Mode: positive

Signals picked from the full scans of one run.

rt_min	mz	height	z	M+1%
4.16	627.715	5.1e4	3	69
4.16	745.256	4.9e4	1	56
4.16	621.707	4.9e4	2	50
4.16	925.573	4.7e4	-	-
4.16	914.564	4.6e4	-	-
4.16	925.320	4.4e4	2	78
4.16	743.665	4.2e4	-	-
4.16	926.561	4.1e4	-	-
4.16	614.202	4.1e4	2	118
4.16	627.863	3.5e4	-	-
4.16	618.358	3.5e4	2	79
4.16	626.362	3.4e4	-	-
4.16	537.192	3.4e4	-	-
4.16	734.857	3.4e4	-	-
4.16	745.655	3.1e4	-	-
4.16	741.435	2.5e4	-	-
4.16	753.463	6.2e4	-	-
4.16	620.063	6.1e4	-	-
4.16	630.072	5.8e4	3	167
4.16	744.660	5.3e4	-	-
4.16	754.064	5.0e4	-	-
4.16	937.568	4.3e4	-	-
4.16	537.903	4.1e4	-	-
4.16	936.578	4.1e4	-	-
4.16	543.628	4.1e4	-	-
4.16	625.375	4.1e4	3	89
4.16	543.482	4.0e4	-	-
4.16	627.218	4.0e4	-	-
4.16	538.609	3.9e4	-	-
4.16	936.326	3.9e4	2	72
4.16	926.811	3.6e4	-	-
4.16	753.070	3.6e4	-	-
4.16	543.768	3.5e4	-	-
4.16	534.762	3.3e4	-	-
4.16	534.614	2.9e4	-	-
4.16	642.369	2.3e4	-	-
4.16	540.903	2.1e4	-	-
4.17	550.478	6.1e4	-	-
4.17	634.727	5.9e4	2	59
4.17	632.714	5.8e4	1	60
4.17	761.471	5.7e4	-	-
4.17	549.922	5.7e4	1	52
4.17	644.905	5.5e4	3	110
4.17	637.904	4.9e4	-	-
4.17	754.657	4.7e4	-	-
4.17	544.191	4.5e4	-	-
4.17	947.587	4.1e4	-	-
4.17	761.879	3.9e4	-	-
4.17	762.267	3.8e4	-	-
4.17	649.733	3.8e4	2	99
4.17	551.191	3.7e4	-	-
4.17	937.819	3.7e4	-	-
4.17	752.467	3.6e4	-	-
4.17	948.823	3.4e4	-	-
4.17	545.049	3.2e4	-	-
4.17	626.213	3.2e4	-	-
4.17	541.049	3.0e4	-	-
4.17	636.367	3.0e4	-	-
4.17	550.071	3.0e4	-	-
4.17	538.328	2.5e4	-	-
4.17	755.443	2.4e4	-	-
4.17	628.863	2.3e4	-	-
4.17	559.474	2.3e4	-	-
4.17	938.067	2.3e4	-	-
4.17	551.470	2.3e4	-	-
4.17	633.366	2.1e4	2	115
4.17	771.274	5.4e4	1	51
4.17	549.778	5.3e4	-	-
4.17	556.208	5.3e4	-	-
4.17	771.475	5.1e4	-	-
4.17	770.477	5.0e4	-	-
4.17	550.623	5.0e4	-	-
4.17	642.233	4.5e4	-	-
4.17	770.281	4.4e4	-	-
4.17	557.056	4.3e4	-	-
4.17	644.737	4.2e4	-	-
4.17	553.626	4.1e4	-	-
4.17	772.468	3.9e4	-	-
4.17	762.870	3.8e4	1	66
4.17	647.721	3.7e4	-	-
4.17	947.333	3.6e4	2	72
4.17	550.336	3.3e4	-	-
4.17	959.832	3.2e4	-	-
4.17	641.226	3.2e4	-	-
4.17	958.838	2.9e4	-	-
4.17	629.050	2.7e4	-	-
4.17	640.370	2.6e4	-	-
4.17	555.782	2.4e4	-	-
4.17	649.877	2.4e4	-	-
4.17	648.732	2.3e4	2	124
4.18	563.061	5.5e4	-	-
4.18	556.061	5.4e4	-	-
4.18	556.922	5.0e4	-	-
4.18	635.388	5.0e4	3	119
4.18	563.633	4.7e4	-	-
4.18	779.290	4.6e4	-	-
4.18	562.780	4.5e4	-	-
4.18	652.083	4.4e4	3	120
4.18	958.588	4.4e4	-	-
4.18	562.917	4.3e4	-	-
4.18	555.927	4.1e4	-	-
4.18	643.720	4.1e4	-	-
4.18	654.728	4.0e4	-	-
4.18	642.722	4.0e4	2	88
4.18	642.078	3.9e4	-	-
4.18	771.074	3.9e4	-	-
4.18	647.378	3.7e4	1	62
4.18	948.571	3.5e4	2	77
4.18	560.060	3.4e4	-	-
4.18	656.908	3.4e4	3	70
4.18	780.475	3.4e4	1	73
4.18	770.681	3.2e4	-	-
4.18	566.475	3.1e4	-	-
4.18	969.346	3.0e4	2	83
4.18	657.381	3.0e4	-	-
4.18	556.351	2.9e4	-	-
4.18	560.780	2.8e4	-	-
4.18	779.488	2.7e4	-	-
4.18	651.232	2.5e4	-	-
4.18	565.476	2.5e4	-	-
4.18	789.482	2.0e4	-	-
4.18	652.902	6.2e4	3	182
4.18	556.776	6.1e4	-	-
4.18	569.495	5.9e4	-	-
4.18	653.734	5.9e4	3	111
4.18	562.498	5.7e4	-	-
4.18	562.636	5.6e4	-	-
4.18	780.080	5.4e4	-	-
4.18	563.206	5.4e4	-	-
4.18	562.352	5.0e4	-	-
4.18	563.915	5.0e4	-	-
4.18	780.273	4.9e4	1	60
4.18	568.932	4.9e4	-	-
4.18	657.735	4.6e4	1	55
4.18	788.885	4.4e4	1	62
4.18	557.620	4.3e4	-	-
4.18	567.935	4.1e4	-	-
4.18	569.205	4.0e4	-	-
4.18	779.090	3.7e4	-	-
4.18	647.222	3.7e4	3	73
4.18	562.207	3.6e4	-	-
4.18	561.932	3.3e4	-	-
4.18	969.596	3.2e4	1	90
4.18	664.248	3.1e4	-	-
4.18	779.879	3.1e4	-	-
4.18	561.788	3.1e4	-	-
4.18	659.921	2.9e4	-	-
4.18	981.847	2.9e4	-	-
4.18	655.726	2.8e4	-	-
4.18	981.596	2.7e4	-	-
4.18	980.603	2.7e4	-	-
4.18	657.087	2.6e4	-	-
4.18	566.774	2.6e4	-	-
4.18	658.383	2.5e4	-	-
4.18	980.353	2.4e4	2	77
4.18	565.784	2.4e4	-	-
4.18	564.625	2.4e4	-	-
4.18	567.478	2.4e4	-	-
4.18	661.885	2.1e4	-	-
4.18	573.480	2.1e4	-	-
4.18	567.625	2.1e4	-	-
4.18	671.389	1.7e4	2	98
4.19	574.933	6.1e4	-	-
4.19	668.741	5.8e4	-	-
4.19	660.239	5.7e4	3	145
4.19	569.634	4.8e4	-	-
4.19	797.687	4.5e4	-	-
4.19	563.770	4.3e4	-	-
4.19	789.085	4.3e4	-	-
4.19	582.071	4.2e4	-	-
4.19	797.892	4.1e4	-	-
4.19	568.493	4.0e4	-	-
4.19	787.891	3.6e4	-	-
4.19	569.918	3.5e4	-	-
4.19	570.206	3.4e4	-	-
4.19	576.346	3.4e4	-	-
4.19	788.092	3.4e4	-	-
4.19	797.491	3.3e4	-	-
4.19	568.083	3.2e4	-	-
4.19	571.933	3.2e4	-	-
4.19	569.782	3.2e4	-	-
4.19	568.229	3.0e4	-	-
4.19	789.284	2.9e4	-	-
4.19	579.484	2.8e4	-	-
4.19	571.785	2.7e4	-	-
4.19	576.634	2.7e4	-	-
4.19	662.069	2.7e4	-	-
4.19	798.090	2.5e4	-	-
4.19	991.356	2.4e4	2	81
4.19	799.085	2.4e4	-	-
4.19	563.488	2.4e4	-	-
4.19	564.475	2.3e4	-	-
4.19	578.484	2.3e4	-	-
4.19	574.088	2.2e4	-	-
4.19	797.095	2.2e4	-	-
4.19	663.237	2.2e4	-	-
4.19	577.333	1.7e4	-	-
4.19	574.789	5.6e4	-	-
4.19	668.575	5.3e4	3	69
4.19	667.092	5.3e4	-	-
